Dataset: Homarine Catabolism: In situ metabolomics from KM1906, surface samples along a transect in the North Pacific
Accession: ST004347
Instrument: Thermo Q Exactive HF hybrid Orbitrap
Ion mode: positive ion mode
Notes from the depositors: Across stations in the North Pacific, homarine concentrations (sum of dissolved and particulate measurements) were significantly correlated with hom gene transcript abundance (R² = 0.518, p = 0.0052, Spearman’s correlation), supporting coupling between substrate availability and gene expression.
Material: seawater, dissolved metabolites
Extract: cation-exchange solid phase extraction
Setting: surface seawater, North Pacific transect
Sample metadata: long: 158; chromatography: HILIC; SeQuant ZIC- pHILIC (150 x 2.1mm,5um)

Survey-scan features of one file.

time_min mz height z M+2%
8.63 167.922 2.9e4 - -
8.63 198.149 2.1e4 - -
8.63 229.031 1.8e4 - -
8.64 179.064 1.9e4 - -
8.64 228.124 1.8e4 - -
8.64 189.124 1.7e4 - -
8.66 213.160 2.1e4 - -
8.66 147.081 1.8e4 - -
8.66 130.134 1.6e4 - -
8.66 175.108 1.6e4 - -
8.67 191.111 5.3e4 - -
8.67 129.103 2.8e4 - -
8.67 199.054 2.0e4 - -
8.67 417.051 1.5e4 - -
8.69 180.102 4.9e4 - -
8.69 129.066 2.3e4 - -
8.69 125.038 1.5e4 - -
8.70 166.050 8.0e4 - -
8.70 216.096 3.6e4 - -
8.70 164.092 2.3e4 - -
8.72 436.343 2.3e4 - -
8.72 173.092 1.9e4 - -
8.72 222.950 1.8e4 - -
8.72 262.144 1.7e4 - -
8.72 211.097 1.7e4 - -
8.72 170.154 1.6e4 - -
8.73 166.087 3.2e4 - -
8.73 97.065 1.8e4 - -
8.73 193.134 1.6e4 - -
8.73 413.052 1.5e4 - -
8.76 284.295 1.7e4 - -
8.76 141.038 1.7e4 - -
8.78 125.131 8.3e4 - -
8.78 91.030 4.9e4 - -
8.78 153.077 1.9e4 - -
8.78 376.118 1.7e4 - -
8.80 151.097 1.6e4 - -
8.81 79.125 2.7e4 - -
8.83 170.101 5.3e4 - -
8.83 188.027 3.6e4 - -
8.84 210.093 2.7e4 - -
8.84 162.985 2.5e4 - -
8.84 80.949 1.9e4 - -
8.84 154.087 1.8e4 - -
8.84 200.071 1.7e4 - -
8.84 319.055 1.7e4 - -
8.84 126.075 1.6e4 - -
8.86 229.082 3.5e4 - -
8.86 142.080 2.3e4 - -
8.86 213.094 1.9e4 - -
8.86 120.066 1.8e4 - -
8.88 115.051 2.0e4 - -
8.89 155.107 1.9e4 - -
8.91 134.064 1.9e4 - -
8.91 210.930 1.8e4 - -
8.92 224.129 5.4e4 - -
8.92 422.870 2.0e4 - -
8.92 252.025 1.9e4 - -
8.92 289.249 1.7e4 - -
8.92 278.212 1.6e4 - -
8.92 237.011 1.6e4 - -
8.92 253.999 1.6e4 - -
8.92 191.128 1.6e4 - -
8.94 122.109 7.8e4 - -
8.94 213.060 6.9e4 - -
8.94 356.881 5.1e4 - -
8.94 235.042 3.3e4 - -
8.94 146.081 2.6e4 - -
8.94 124.042 1.8e4 - -
8.94 416.848 1.6e4 - -
8.94 313.176 1.6e4 - -
8.97 378.863 2.7e4 - -
8.97 186.186 2.0e4 - -
8.97 274.911 1.8e4 - -
8.97 430.025 1.8e4 - -
8.97 255.021 1.6e4 - -
8.97 128.144 1.6e4 - -
8.97 358.878 1.6e4 - -
8.97 162.907 1.6e4 - -
8.99 338.871 2.3e4 - -
8.99 208.181 1.6e4 - -
9.00 144.928 7.8e4 - -
9.00 202.922 3.6e4 - -
9.00 78.956 3.2e4 - -
9.00 142.080 2.5e4 - -
9.00 250.129 1.9e4 - -
9.00 130.050 1.9e4 - -
9.00 73.040 1.5e4 - -
9.02 180.985 7.7e4 - -
9.02 230.049 3.3e4 - -
9.02 228.160 1.9e4 - -
9.02 294.973 1.9e4 - -
9.02 231.040 1.8e4 - -
9.02 552.872 1.6e4 - -
9.03 154.050 7.4e4 - -
9.03 161.092 6.6e4 - -
9.03 113.035 6.5e4 - -
9.03 300.886 5.1e4 - -
9.03 162.929 4.0e4 - -
9.03 145.097 1.8e4 - -
